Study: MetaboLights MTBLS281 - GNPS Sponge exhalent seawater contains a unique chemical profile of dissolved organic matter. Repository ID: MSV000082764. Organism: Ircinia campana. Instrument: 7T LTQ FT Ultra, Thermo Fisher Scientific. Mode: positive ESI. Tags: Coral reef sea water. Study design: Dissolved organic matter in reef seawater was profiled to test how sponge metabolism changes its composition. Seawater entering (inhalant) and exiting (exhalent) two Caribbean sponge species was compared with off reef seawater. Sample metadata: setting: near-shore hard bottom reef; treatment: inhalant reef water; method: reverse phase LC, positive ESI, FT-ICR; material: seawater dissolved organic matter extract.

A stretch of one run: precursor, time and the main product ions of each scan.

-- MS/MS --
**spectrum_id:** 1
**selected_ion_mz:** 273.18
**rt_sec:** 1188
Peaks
(256.108 7.4)
(255.154 100.0)
(245.109 14.7)
(243.127 3.6)
(241.036 5.1)
(236.964 10.1)
(231.020 13.4)
(227.162 12.2)
(217.005 4.0)
(215.136 4.1)
(213.170 10.3)
(166.981 15.1)
(147.099 5.2)
(132.928 19.8)

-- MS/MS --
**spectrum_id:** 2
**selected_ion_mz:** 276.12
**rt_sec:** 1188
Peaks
(259.183 8.6)
(258.099 100.0)
(257.158 11.5)
(248.208 13.5)
(240.076 6.8)
(235.068 4.6)
(234.150 9.6)
(233.040 6.0)
(230.100 16.3)
(220.000 5.8)
(218.190 4.6)
(217.143 9.1)
(159.845 6.2)
(157.072 5.3)

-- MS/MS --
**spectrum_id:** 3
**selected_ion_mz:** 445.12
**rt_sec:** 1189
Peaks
(431.093 23.9)
(430.141 100.0)
(429.153 5.6)
(427.164 88.6)
(426.184 31.6)
(415.146 17.3)
(409.270 19.7)
(402.275 6.6)
(401.308 6.7)
(400.453 9.3)
(399.101 18.9)
(398.234 6.0)
(382.327 5.9)
(381.371 7.4)

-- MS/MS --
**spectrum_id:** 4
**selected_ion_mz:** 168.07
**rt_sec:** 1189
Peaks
(151.100 6.3)
(149.928 38.8)
(140.054 10.4)
(137.956 30.8)
(136.002 3.0)
(126.931 11.3)
(125.975 100.0)
(124.998 5.4)
(123.948 18.2)
(122.123 7.3)
(109.027 10.6)
(97.906 6.7)

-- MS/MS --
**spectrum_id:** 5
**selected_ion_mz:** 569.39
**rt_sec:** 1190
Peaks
(552.137 10.2)
(551.104 100.0)
(539.056 10.5)
(533.514 6.5)
(533.000 9.7)
(525.379 12.1)
(509.223 6.2)
(497.196 7.0)
(491.180 7.1)
(471.166 6.4)
(455.231 6.1)
(441.145 13.7)
(356.287 17.0)
(327.218 49.4)

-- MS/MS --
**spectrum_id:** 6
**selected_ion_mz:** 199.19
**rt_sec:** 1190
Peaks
(181.898 17.6)
(181.009 100.0)
(171.057 36.7)
(163.133 16.1)
(157.055 33.6)
(155.189 16.1)
(153.132 20.7)
(143.169 10.9)
(139.139 10.4)
(110.905 12.5)
(97.041 11.9)
(96.012 10.5)
(83.941 12.5)
(83.062 12.3)

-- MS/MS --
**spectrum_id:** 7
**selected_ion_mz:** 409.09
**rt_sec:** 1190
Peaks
(391.988 10.5)
(391.087 78.0)
(390.274 28.5)
(379.071 5.2)
(373.083 14.3)
(363.107 9.5)
(344.988 8.5)
(337.091 5.0)
(281.083 100.0)
(267.210 12.2)
(249.044 13.8)
(168.954 14.3)
(167.092 5.1)
(163.012 12.7)

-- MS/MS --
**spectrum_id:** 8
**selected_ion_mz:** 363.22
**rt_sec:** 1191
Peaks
(346.084 6.1)
(345.119 100.0)
(344.142 7.4)
(335.102 6.2)
(332.985 8.1)
(327.164 16.0)
(319.193 6.5)
(317.923 3.7)
(317.120 12.7)
(303.156 8.1)
(301.118 5.4)
(299.214 7.3)
(234.956 4.8)
(189.236 5.1)

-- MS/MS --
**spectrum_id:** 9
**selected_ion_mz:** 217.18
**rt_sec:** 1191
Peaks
(202.257 8.3)
(200.107 16.0)
(199.097 100.0)
(190.020 11.3)
(189.068 37.1)
(176.025 10.5)
(175.031 31.8)
(174.195 8.0)
(173.019 11.9)
(171.049 16.5)
(160.965 8.1)
(157.085 17.8)
(148.125 8.3)
(128.913 11.3)

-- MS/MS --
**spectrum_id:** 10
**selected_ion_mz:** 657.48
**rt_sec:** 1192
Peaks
(640.034 95.1)
(639.132 100.0)
(622.068 30.0)
(621.071 50.0)
(613.293 22.3)
(593.426 20.0)
(588.065 22.7)
(580.981 30.1)
(569.126 21.4)
(529.304 20.9)
(511.670 17.8)
(452.086 16.0)
(339.084 16.4)
(232.886 20.2)

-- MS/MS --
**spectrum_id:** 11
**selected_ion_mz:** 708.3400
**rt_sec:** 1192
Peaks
(691.095 28.6)
(690.209 100.0)
(672.501 57.8)
(664.133 59.8)
(662.056 30.5)
(650.564 49.8)
(645.187 70.3)
(643.835 30.8)
(626.121 22.7)
(580.323 31.5)
(574.005 22.4)
(553.271 27.0)
(500.468 19.3)
(375.158 30.8)

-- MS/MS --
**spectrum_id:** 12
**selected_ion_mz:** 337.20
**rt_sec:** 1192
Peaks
(320.291 7.3)
(319.013 100.0)
(318.200 4.9)
(307.113 4.8)
(305.127 6.6)
(301.259 19.1)
(293.221 4.9)
(291.085 14.6)
(277.148 7.3)
(273.218 7.0)
(257.199 5.4)
(255.181 4.2)
(233.142 3.6)
(205.230 3.6)
